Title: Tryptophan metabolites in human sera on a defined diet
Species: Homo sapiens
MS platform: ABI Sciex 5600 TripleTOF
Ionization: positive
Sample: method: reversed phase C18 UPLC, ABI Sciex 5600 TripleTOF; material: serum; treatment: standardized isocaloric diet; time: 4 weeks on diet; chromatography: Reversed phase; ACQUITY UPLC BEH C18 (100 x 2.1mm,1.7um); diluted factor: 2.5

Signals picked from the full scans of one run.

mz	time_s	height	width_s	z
175.165	998	1.4e2	9	-
223.192	998	1.4e2	23	-
61.043	998	1.3e2	32	-
51.013	998	7.0e1	25	-
153.106	998	5.0e1	18	-
350.332	1001	7.8e2	11	2
328.299	1001	7.6e2	9	-
371.358	1001	7.4e2	12	-
343.825	1001	6.6e2	9	-
264.296	1001	6.1e2	11	-
336.365	1001	5.9e2	14	-
188.667	1001	5.9e2	9	-
282.309	1001	5.4e2	11	-
491.427	1001	5.3e2	11	1
254.275	1001	5.1e2	9	-
378.369	1001	4.3e2	9	-
357.291	1001	4.2e2	14	2
304.344	1001	4.2e2	7	-
479.390	1001	3.9e2	18	-
226.239	1001	3.9e2	12	-
327.237	1001	3.9e2	12	-
439.345	1001	3.7e2	11	-
270.309	1001	3.4e2	18	-
205.105	1001	3.3e2	11	-
419.355	1001	3.1e2	21	-
417.359	1001	3.1e2	12	-
109.111	1001	3.0e2	7	-
311.294	1001	2.8e2	21	-
371.394	1001	2.4e2	16	-
339.590	1001	2.3e2	14	-
377.373	1001	2.1e2	18	-
367.377	1001	2.0e2	39	-
326.413	1001	1.9e2	18	-
313.179	1001	1.9e2	37	-
422.342	1001	1.8e2	11	-
136.123	1001	1.7e2	12	-
240.257	1001	1.7e2	12	-
219.197	1001	1.6e2	14	-
124.975	1001	1.3e2	9	-
283.205	1001	1.2e2	14	-
